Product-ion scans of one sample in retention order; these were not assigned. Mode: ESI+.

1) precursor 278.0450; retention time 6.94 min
# Peak m/z, intensity %
115.9542, 100
163.9739, 80
145.9676, 72
72.9387, 59
114.9494, 57
232.0395, 47
159.0107, 45
129.0004, 38
55.9356, 30
156.9571, 28
186.1064, 24
132.9567, 23
144.9613, 21
89.9427, 17

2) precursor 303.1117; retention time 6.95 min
# Peak m/z, intensity %
153.0219, 100
257.1103, 33
159.0966, 29
178.0894, 25
171.0302, 24
56.9693, 21
147.0650, 11
143.0301, 11
72.9567, 8
71.9549, 8
56.9635, 7
170.0639, 6
162.0356, 6
144.0708, 6

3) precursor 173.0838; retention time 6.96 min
# Peak m/z, intensity %
90.9042, 100
67.9341, 18
56.9672, 13
55.9404, 12
66.9849, 9
89.0360, 8
85.9437, 8
71.9603, 7
71.0581, 7
71.9517, 7
132.0014, 3

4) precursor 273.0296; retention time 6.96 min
# Peak m/z, intensity %
55.9372, 100
185.9986, 85
100.9331, 68
117.9350, 48
72.9389, 47
56.9435, 44
105.9346, 38
143.9515, 32
183.0325, 30
158.9603, 30
128.9541, 29
128.9456, 27
100.9591, 27
70.9591, 21

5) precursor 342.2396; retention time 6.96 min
# Peak m/z, intensity %
86.0980, 100
199.1801, 88
116.0712, 47
227.1730, 25
70.0674, 23
229.1519, 7
69.0722, 5

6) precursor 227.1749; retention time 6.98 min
# Peak m/z, intensity %
181.0759, 100
154.0660, 48
127.0533, 18
209.0702, 13
179.0629, 12
153.0547, 8
128.0489, 8
199.0857, 6
180.0709, 5
152.0484, 4
126.0436, 4
117.0560, 3

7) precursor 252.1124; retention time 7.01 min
# Peak m/z, intensity %
181.0752, 100
154.0639, 47
209.0695, 30
127.0521, 29
199.0859, 13
252.1095, 12
137.0749, 9
133.9683, 8
72.9315, 6
128.0534, 4

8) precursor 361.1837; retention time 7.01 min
# Peak m/z, intensity %
361.1885, 100
218.0490, 18
184.1021, 14
183.0371, 14
140.0652, 12
186.0585, 7
168.0612, 7
186.0768, 4
120.0808, 3

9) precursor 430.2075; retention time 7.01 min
# Peak m/z, intensity %
254.0829, 100
210.0872, 52
212.0704, 22
370.1802, 14
156.1319, 9
235.0798, 4

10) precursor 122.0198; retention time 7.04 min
# Peak m/z, intensity %
62.9821, 100
77.0375, 92
107.0753, 43
106.0645, 42
78.0360, 36
65.0403, 36
56.9631, 36
55.9346, 33
91.0521, 22
50.0213, 17
79.0512, 16
50.0148, 12
106.0820, 12
52.0344, 9

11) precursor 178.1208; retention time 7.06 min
# Peak m/z, intensity %
178.1209, 100
118.9220, 52
72.9425, 12
135.0776, 11
77.0399, 9
69.0361, 8
65.0414, 5
53.0440, 4
91.0530, 4
103.0537, 3

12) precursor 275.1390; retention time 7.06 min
# Peak m/z, intensity %
70.0664, 100
132.0821, 30
149.1053, 18
201.0350, 16
72.9381, 10
55.9367, 6
202.0608, 5

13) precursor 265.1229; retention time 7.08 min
# Peak m/z, intensity %
137.0442, 100
151.0624, 87
101.0642, 46
73.0696, 29
158.9990, 29
152.0302, 28
55.0564, 27
110.9738, 18
192.0054, 16
72.9394, 15
56.9648, 13
101.0529, 11
98.9768, 11
55.0635, 8

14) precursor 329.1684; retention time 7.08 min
# Peak m/z, intensity %
154.0863, 100
98.9858, 78
311.1683, 54
126.0918, 45
237.1260, 41
136.0748, 34
84.0479, 19
119.0539, 12
209.1227, 12
201.0131, 11
108.0784, 11
154.0598, 10
84.0859, 10
255.1272, 8

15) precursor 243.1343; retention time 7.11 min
# Peak m/z, intensity %
84.0458, 100
86.0977, 62
132.1020, 26
197.1258, 23
56.0518, 14
129.0655, 4

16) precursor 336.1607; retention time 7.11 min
# Peak m/z, intensity %
216.1040, 100
336.1590, 94
121.0644, 51
318.1400, 30
185.0866, 28
91.0515, 18
184.0722, 15
77.0393, 5

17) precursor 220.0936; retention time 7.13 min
# Peak m/z, intensity %
205.1591, 100
204.1483, 27
55.9366, 19
177.1274, 8
77.0427, 6
72.9356, 5

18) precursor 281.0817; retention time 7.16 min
# Peak m/z, intensity %
263.0708, 100
253.0907, 81
281.0782, 58
265.0141, 48
149.0238, 39
121.9886, 34
150.0236, 31
248.9891, 25
108.0151, 20
122.0279, 18
170.0583, 17
205.9917, 17
178.9888, 14
56.9657, 14

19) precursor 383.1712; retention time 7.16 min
# Peak m/z, intensity %
281.0897, 100
263.0658, 58
197.1347, 40
319.0699, 26
132.1065, 25
144.0818, 23
86.0983, 20
139.9823, 17
263.0086, 15
243.1392, 15
264.0682, 8
253.0830, 8
197.1161, 7
155.0807, 6

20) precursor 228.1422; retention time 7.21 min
# Peak m/z, intensity %
155.0689, 100
182.0763, 84
180.0612, 48
127.0482, 29
154.0612, 22
210.0676, 20
181.0644, 15
156.9838, 14
137.0551, 13
129.0502, 12
210.0052, 12
55.9367, 10
140.9844, 10
128.0653, 9

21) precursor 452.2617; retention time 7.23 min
# Peak m/z, intensity %
144.0844, 100
173.1061, 62
279.0967, 61
145.0810, 56
434.2217, 17
174.1073, 16

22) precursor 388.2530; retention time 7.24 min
# Peak m/z, intensity %
266.9985, 100
250.9684, 61
144.0801, 33
355.0622, 33
355.0820, 31
89.0623, 23
209.0004, 21
73.0487, 20
129.0545, 17
296.0389, 13
268.9725, 12
248.9910, 12
250.0259, 9
227.0058, 8

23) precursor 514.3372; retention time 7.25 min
# Peak m/z, intensity %
227.1758, 100
199.1842, 76
116.0719, 74
86.0983, 46
342.2397, 45
173.1059, 34
144.0797, 25
145.0798, 9
174.1100, 5
69.0689, 5

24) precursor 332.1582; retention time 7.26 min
# Peak m/z, intensity %
169.0794, 100
215.0835, 50
215.0737, 36
208.9998, 35
188.0695, 33
98.9800, 28
215.1443, 24
159.0976, 20
172.8658, 16
72.0797, 14
115.0546, 13
171.0845, 11
142.0692, 5

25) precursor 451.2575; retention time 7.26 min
# Peak m/z, intensity %
144.0808, 100
173.1080, 53
279.0954, 22
201.0503, 11
354.1704, 5

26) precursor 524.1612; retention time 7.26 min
# Peak m/z, intensity %
524.1688, 100
427.1015, 51
251.0839, 15
70.0672, 15
249.0796, 10
370.0945, 8
307.0711, 7
127.0865, 6
370.0697, 5
177.0350, 4
155.0823, 4
427.1277, 4
177.0462, 3
307.0483, 2

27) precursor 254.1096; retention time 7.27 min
# Peak m/z, intensity %
194.0978, 100
193.0827, 47
182.1008, 36
239.0943, 35
136.0763, 16
131.9043, 15
119.0858, 15
108.0395, 14
208.0984, 13
182.0850, 9
238.0795, 7
208.1137, 6
160.0711, 6

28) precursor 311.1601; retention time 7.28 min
# Peak m/z, intensity %
136.0752, 100
147.0506, 31
221.0975, 19
221.0839, 13
210.1249, 12
191.0054, 12
123.0504, 9
119.0477, 9
207.0263, 9
91.0589, 8
193.0971, 6
91.0488, 4

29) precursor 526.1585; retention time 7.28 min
# Peak m/z, intensity %
70.0694, 100
213.1298, 80
213.1142, 51
508.2307, 45
429.0948, 21

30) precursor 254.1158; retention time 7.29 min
# Peak m/z, intensity %
254.1173, 100
193.0900, 55
194.0937, 51
182.0951, 40
208.1169, 21
208.0883, 7
191.0699, 6
81.0361, 6
78.0333, 6
167.0712, 6
128.0566, 5
167.0803, 3
154.0650, 3
134.0982, 3

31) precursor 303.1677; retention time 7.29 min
# Peak m/z, intensity %
303.1652, 100
121.0685, 41
183.1080, 29
183.1219, 29
145.0892, 13
93.0704, 10
77.0342, 9
110.0873, 8
183.0916, 5
141.8690, 4
56.9711, 3

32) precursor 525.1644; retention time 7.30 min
# Peak m/z, intensity %
325.0793, 100
371.0840, 100
70.0635, 37
155.0783, 37
428.1092, 31
70.0716, 15
153.9967, 9

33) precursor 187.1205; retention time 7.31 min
# Peak m/z, intensity %
72.9386, 100
56.9446, 57
55.9389, 49
158.0909, 38
142.0754, 23
113.9674, 23
67.0557, 21
133.9045, 20
127.0588, 20
143.0767, 16
79.0535, 15
130.0630, 15
100.9312, 13
115.0513, 5

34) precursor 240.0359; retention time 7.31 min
# Peak m/z, intensity %
192.0306, 100
74.0082, 40
78.9682, 24
138.0589, 17
120.0147, 17
63.9453, 16
74.9960, 8
74.0231, 7
150.9921, 7
84.0416, 7
148.0122, 7
120.9972, 6
222.0859, 5
74.0293, 5

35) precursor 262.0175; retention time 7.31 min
# Peak m/z, intensity %
155.9766, 100
55.9389, 100
80.0532, 72
100.9315, 27
56.9658, 20

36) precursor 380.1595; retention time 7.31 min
# Peak m/z, intensity %
380.1542, 100
276.1182, 96
290.1253, 91
206.0999, 31
260.0887, 30
291.1417, 30
276.0990, 29
247.0755, 27
232.1007, 27
230.0983, 27
233.1158, 25
247.1200, 21
245.1142, 21
291.1310, 19

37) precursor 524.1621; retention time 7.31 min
# Peak m/z, intensity %
524.1641, 100
427.1159, 39
370.0954, 37
249.0710, 27
70.0683, 26
427.0936, 14
155.0833, 9
251.0807, 7
127.0870, 6
177.0383, 6
217.1045, 5
154.0045, 4
177.0265, 3
307.0775, 1

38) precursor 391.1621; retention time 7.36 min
# Peak m/z, intensity %
149.0228, 100
120.0800, 22
166.0872, 14
223.1140, 5
177.0976, 4
121.0296, 4
223.0986, 4

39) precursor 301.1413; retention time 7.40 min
# Peak m/z, intensity %
56.9669, 100
98.0935, 44

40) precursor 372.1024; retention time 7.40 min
# Peak m/z, intensity %
268.0001, 100
251.9675, 41
356.0699, 39
266.9960, 34
73.0493, 29
282.0551, 27
249.9859, 22
250.9635, 19
248.9862, 13
178.9720, 11
74.0527, 11
266.0316, 10
355.1034, 9
223.9383, 9

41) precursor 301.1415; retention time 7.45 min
# Peak m/z, intensity %
301.1458, 100
173.0622, 52
156.9694, 23
199.0884, 20
173.0712, 18
132.0467, 16
70.0629, 8
69.0718, 8
127.0069, 5
118.9205, 5

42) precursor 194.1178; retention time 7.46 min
# Peak m/z, intensity %
135.0443, 100
107.0507, 82
134.8937, 37
77.0418, 35
148.9064, 12
74.9324, 9
58.0721, 6
79.0556, 5
175.9198, 3

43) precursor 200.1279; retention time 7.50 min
# Peak m/z, intensity %
72.9369, 100
128.9504, 38
55.9368, 38
182.1131, 27
158.9606, 25
117.9362, 22
71.9268, 17
55.9457, 15
96.9611, 13
84.0484, 12
76.9258, 12
56.9738, 10
122.9525, 7
113.0573, 7

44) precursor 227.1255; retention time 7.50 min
# Peak m/z, intensity %
181.0757, 100
154.0633, 37
113.9617, 26
184.1039, 24
127.0558, 24
211.0217, 21
209.0699, 20
86.0966, 20
132.9061, 12
72.9414, 12
56.9681, 12
84.9611, 10
72.9333, 9
154.0763, 9

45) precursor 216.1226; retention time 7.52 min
# Peak m/z, intensity %
216.1210, 100
198.1147, 85
92.9043, 42
128.9780, 41
71.0552, 29
126.0865, 25
133.9257, 22
81.0333, 20
56.9666, 9
147.8988, 6
104.0474, 5

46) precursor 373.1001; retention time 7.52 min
# Peak m/z, intensity %
268.9974, 100
250.9722, 71
252.9631, 70
267.0197, 34
231.1170, 33
73.0503, 27
357.0693, 26
357.0826, 26
120.0799, 25
267.9935, 22
186.0930, 13
180.9706, 12
283.0468, 12
224.9281, 10

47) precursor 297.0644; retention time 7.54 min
# Peak m/z, intensity %
281.0531, 100
265.0184, 75
248.9884, 61
207.0325, 33
205.0204, 30
190.9970, 26
179.0008, 16
176.9841, 15
133.0013, 11
267.0048, 11
265.0473, 9
73.0475, 9
205.0099, 6
203.0016, 6

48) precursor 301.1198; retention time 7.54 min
# Peak m/z, intensity %
173.0719, 100
158.0474, 38
253.0883, 31
225.0970, 26
199.0787, 18
70.0642, 18
181.0956, 18
194.9852, 12
161.0662, 11
256.1276, 7
209.0980, 6
186.0805, 6
168.0821, 6
84.9610, 4

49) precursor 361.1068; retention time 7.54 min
# Peak m/z, intensity %
186.0623, 100
218.0449, 95
361.1088, 67
315.0982, 62
186.0740, 60
168.0629, 46
214.1252, 39
128.0677, 33
154.1271, 29
186.0920, 24
140.0709, 21
70.0695, 15
136.9328, 14
122.0575, 6

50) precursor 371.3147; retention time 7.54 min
# Peak m/z, intensity %
266.9984, 100
250.9650, 38
355.0712, 36
73.0486, 29
281.0484, 20
265.0233, 18
248.9854, 9
178.9639, 7
285.0072, 6
129.0582, 5
207.0333, 4
133.0111, 4
192.9766, 4
268.9745, 4

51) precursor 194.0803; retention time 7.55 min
# Peak m/z, intensity %
135.0434, 100
107.0492, 88
77.0401, 43
58.0706, 21
134.8926, 13
59.0742, 8
56.9668, 6
78.0375, 5
56.0528, 4

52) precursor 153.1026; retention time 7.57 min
# Peak m/z, intensity %
65.0402, 100
138.0755, 69
109.0736, 48
93.0333, 32
83.0618, 28
153.1007, 24
110.0346, 23
77.0403, 13
125.0589, 11
56.9644, 11
79.0593, 9
97.0701, 8
70.9427, 6
137.0780, 6

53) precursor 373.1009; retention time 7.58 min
# Peak m/z, intensity %
357.0687, 100
252.9635, 71
268.9916, 67
250.9713, 52
73.0491, 49
268.9826, 49
266.9939, 49
267.9869, 38
120.0797, 33
231.1086, 30
283.0448, 28
269.0119, 27
255.1357, 21
224.9343, 20

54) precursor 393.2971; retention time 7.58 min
# Peak m/z, intensity %
295.1541, 100
150.0215, 36
230.1268, 26
198.1104, 24
230.1472, 18
149.0293, 14
151.0232, 7
86.0937, 5

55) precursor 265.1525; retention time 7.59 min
# Peak m/z, intensity %
265.1487, 100
98.9782, 12
107.0639, 11
149.0225, 10
147.0043, 6
145.0669, 6
108.0768, 3
131.0045, 2
110.9752, 2

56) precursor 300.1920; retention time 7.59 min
# Peak m/z, intensity %
70.0674, 100
144.1004, 87
209.0919, 58
181.0949, 51
255.1379, 44
84.0457, 40
251.9786, 6

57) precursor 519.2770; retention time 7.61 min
# Peak m/z, intensity %
265.1509, 100
277.1089, 11
281.0502, 10

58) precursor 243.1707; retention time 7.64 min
# Peak m/z, intensity %
70.0669, 100
144.1010, 84
72.0823, 42
55.0575, 18
116.0697, 3
243.1690, 3
57.0599, 3

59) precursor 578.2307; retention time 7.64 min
# Peak m/z, intensity %
335.0593, 100
578.2280, 95
336.0586, 31
235.9578, 23
542.2681, 22
336.0722, 20
207.9721, 13
336.0468, 7
324.1571, 6
265.1450, 6
542.2401, 4
336.1336, 3
307.0284, 3

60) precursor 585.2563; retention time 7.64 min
# Peak m/z, intensity %
343.0919, 100
243.1677, 21
493.1967, 20
299.1065, 19
299.0934, 15
198.0234, 13
144.0984, 13
225.0624, 6
299.1280, 6
269.0921, 5
538.9730, 4

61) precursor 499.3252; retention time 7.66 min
# Peak m/z, intensity %
245.1800, 100
244.1758, 35
243.1672, 33
144.0979, 31
86.0976, 17
144.1099, 16
245.1018, 15

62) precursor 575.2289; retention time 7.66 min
# Peak m/z, intensity %
333.0652, 100
205.9656, 10
225.1568, 8
233.9671, 3

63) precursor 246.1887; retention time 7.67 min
# Peak m/z, intensity %
86.0975, 100
87.1012, 76
133.1004, 7
228.1025, 7
246.1863, 6
132.1016, 6
146.1076, 5
121.0686, 4
84.9590, 3

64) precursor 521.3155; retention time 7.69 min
# Peak m/z, intensity %
243.1698, 100
144.1013, 78
279.0890, 49
311.1802, 19
310.1753, 16
475.0691, 16
72.0837, 12
266.1445, 12
277.1106, 6
70.0664, 5
267.1685, 4

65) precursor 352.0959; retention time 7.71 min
# Peak m/z, intensity %
267.0716, 100
311.0740, 57
159.9863, 35
211.0202, 33
208.9972, 31
278.1266, 26
267.0975, 15
282.1586, 10
246.0375, 10

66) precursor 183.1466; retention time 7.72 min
# Peak m/z, intensity %
56.9449, 100
97.9697, 67
55.9382, 37
100.9328, 20
72.9368, 15
96.9416, 13
77.0411, 12
168.0684, 11
164.9871, 11
98.9879, 11
141.9598, 10
115.0577, 9
108.9942, 9
80.9753, 9

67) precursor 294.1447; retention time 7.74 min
# Peak m/z, intensity %
276.1273, 100
230.1357, 36
149.0694, 21
146.0672, 21
230.0864, 20
134.0294, 15
134.0621, 15
162.0599, 11
144.0463, 10
230.1189, 10
149.0765, 5

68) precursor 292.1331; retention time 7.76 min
# Peak m/z, intensity %
172.0758, 100
292.1357, 78
121.0625, 43
77.0423, 25
274.0254, 11
93.0725, 10
178.9631, 9
162.0889, 9
218.1143, 5
91.0583, 5
157.9686, 4
103.0588, 3

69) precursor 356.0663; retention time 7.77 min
# Peak m/z, intensity %
254.0012, 100
209.0072, 33
154.0735, 30
267.0848, 27
252.9938, 23
210.0001, 21
283.0770, 18
211.1477, 17
264.0628, 15
237.9957, 15
211.0219, 14
267.9902, 12
265.0257, 12
141.9992, 11

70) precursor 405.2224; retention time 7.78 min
# Peak m/z, intensity %
216.1200, 100
387.2186, 79
321.1821, 69
245.0631, 55
245.0793, 44
369.1995, 40
144.0977, 33
150.0892, 21
126.9992, 20
369.2081, 13
127.0120, 12
199.0649, 5
180.1038, 5
150.1005, 4

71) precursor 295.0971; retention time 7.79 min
# Peak m/z, intensity %
84.9622, 100
249.0910, 58
249.0812, 56
295.0991, 48
267.0977, 32
191.0009, 29
192.0251, 24
147.0892, 17
253.9712, 17
138.0218, 17
201.0512, 15
112.8948, 15
131.0338, 12
71.9535, 4

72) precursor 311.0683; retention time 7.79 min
# Peak m/z, intensity %
267.0819, 100
211.0140, 81
153.9982, 42
208.9955, 33
267.0726, 27
193.1287, 23
267.0597, 22
125.0656, 21
209.0042, 20
126.0042, 18
122.0935, 9
237.0324, 8
235.0594, 8
211.1389, 8

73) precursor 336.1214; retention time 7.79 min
# Peak m/z, intensity %
295.0949, 100
249.0900, 67
84.9608, 31
313.1077, 11
267.0972, 10
267.1119, 7
191.0112, 6
136.0044, 6
138.0213, 5
124.0034, 5
137.0116, 4

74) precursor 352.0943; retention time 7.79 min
# Peak m/z, intensity %
267.0788, 100
311.0688, 79
211.0166, 50
208.9991, 36
265.0690, 12
237.0295, 12
125.9993, 8
153.9923, 8
209.0376, 7
193.1311, 6
123.9845, 5
181.0075, 5
125.0704, 5
206.9865, 5

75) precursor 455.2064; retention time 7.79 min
# Peak m/z, intensity %
245.0713, 100
127.0065, 36
173.0132, 16
199.0585, 13
249.0877, 5
214.1273, 4
84.9624, 4

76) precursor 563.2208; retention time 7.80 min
# Peak m/z, intensity %
522.2089, 100
295.0974, 100
312.0864, 100
249.0954, 57
505.2233, 53
353.0874, 35
281.0930, 25
353.0721, 23
310.0737, 21
522.3214, 21
249.0777, 19
233.1096, 19
353.0540, 17
505.2030, 14

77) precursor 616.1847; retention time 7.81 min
# Peak m/z, intensity %
570.1865, 100
303.9807, 99
406.0414, 88
211.1484, 81
588.2288, 55
474.1817, 45
331.9742, 33
552.1587, 28
331.9591, 27
360.0399, 22
570.1556, 21
285.9644, 20
406.0590, 18
388.0364, 15

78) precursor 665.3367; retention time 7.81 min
# Peak m/z, intensity %
245.0701, 100
455.2002, 83
295.0881, 22
455.0637, 17
173.0130, 9
127.0037, 8
199.0618, 8
268.0915, 6
455.0927, 5
211.1394, 4
455.2469, 4

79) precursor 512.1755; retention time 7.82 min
# Peak m/z, intensity %
512.1791, 100
301.0394, 72
302.0476, 64
213.1152, 47
466.2632, 25
476.1727, 19
300.1384, 15
158.0913, 11
301.1208, 10
188.9601, 4

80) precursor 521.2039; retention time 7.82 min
# Peak m/z, intensity %
475.1975, 100
311.0665, 83
267.0794, 42
211.0179, 22
521.1976, 19
243.1740, 8
209.0046, 8
493.2129, 8
265.0677, 7
237.0226, 5
243.1590, 3
166.9845, 3

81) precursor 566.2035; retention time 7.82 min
# Peak m/z, intensity %
356.0693, 100
253.9987, 80
520.2025, 53
474.1884, 31
283.0735, 28
310.0641, 26
210.0061, 17
520.1809, 16
311.0735, 15
326.0920, 15
226.0034, 11
476.2224, 11
538.2088, 9
209.0000, 9

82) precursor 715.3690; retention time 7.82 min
# Peak m/z, intensity %
295.0977, 100
505.2315, 79
249.0905, 15
313.1051, 8
459.2392, 6
267.1023, 5

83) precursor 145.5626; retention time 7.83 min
# Peak m/z, intensity %
56.9663, 100
62.9826, 90
65.9675, 51
67.9967, 49
80.0470, 36
136.0065, 35
70.0655, 33
71.9508, 28
59.9343, 21
67.9813, 16
57.0393, 15
81.9629, 12
56.9447, 8
55.0197, 5

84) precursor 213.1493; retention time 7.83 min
# Peak m/z, intensity %
70.0672, 100
213.1483, 88
156.0797, 50
185.1521, 45
71.0700, 44
86.0983, 42
155.0703, 41
87.1007, 40
138.1270, 31
100.0662, 30
140.1314, 26
98.0631, 26
184.1498, 19
139.1232, 15

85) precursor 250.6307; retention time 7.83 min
# Peak m/z, intensity %
249.0874, 100
136.0070, 35
211.1438, 25
230.1116, 24
70.0675, 18
165.1390, 16
169.0032, 14
151.1196, 11
215.1127, 10
187.0491, 10
147.0203, 10
145.0434, 9
163.0135, 9
86.0998, 8

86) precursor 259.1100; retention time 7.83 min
# Peak m/z, intensity %
127.0855, 100
110.0890, 77
87.0281, 71
133.0351, 64
183.1458, 54
241.1365, 48
61.0121, 42
123.0900, 37
249.0875, 35
82.0676, 32
217.9515, 26
249.0995, 25
96.0669, 22
109.0751, 21

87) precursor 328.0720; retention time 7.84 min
# Peak m/z, intensity %
253.9971, 100
210.0106, 74
209.0049, 34
181.0092, 21
125.9958, 17
154.0701, 15
153.0636, 14
211.1491, 13
249.0919, 13
252.9821, 12
70.0636, 10
169.9922, 10
156.9819, 8
152.9851, 8

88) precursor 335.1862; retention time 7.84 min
# Peak m/z, intensity %
249.0898, 100
211.1426, 57
168.1405, 22
289.1587, 19
124.0087, 16
289.0663, 14
70.0689, 14
149.0212, 14
183.0894, 11
183.1429, 11
95.0635, 11
84.0833, 10
230.1195, 9
183.1553, 8

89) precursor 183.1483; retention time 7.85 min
# Peak m/z, intensity %
56.9439, 100
55.9376, 48
97.9670, 43
72.9394, 27
100.9310, 18
141.0606, 18
98.9808, 15
67.9323, 7
67.0538, 7
51.9443, 6
70.0637, 6
163.1207, 4
71.9289, 4

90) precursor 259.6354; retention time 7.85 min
# Peak m/z, intensity %
249.0859, 100
133.0304, 64
127.0855, 58
168.0888, 52
109.0751, 36
138.1260, 32
136.0060, 31
82.0634, 30
127.0597, 30
230.1046, 29
137.0831, 29
70.0693, 29
97.0750, 27
211.1458, 24

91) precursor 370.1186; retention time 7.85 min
# Peak m/z, intensity %
311.0728, 100
267.0770, 46
208.9987, 39
211.0133, 35
253.9978, 27
267.0902, 24
126.0030, 21
210.0061, 18
255.0036, 17
265.1302, 14
225.9894, 13
211.0271, 12
182.0055, 11
268.1016, 10

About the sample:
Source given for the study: vinegar
Mass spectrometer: Agilent 5977B,  TripleTOF5600
Material: commercial vinegar
Data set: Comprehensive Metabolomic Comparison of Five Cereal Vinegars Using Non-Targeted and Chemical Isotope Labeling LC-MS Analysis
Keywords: GC-MS, LC-MS
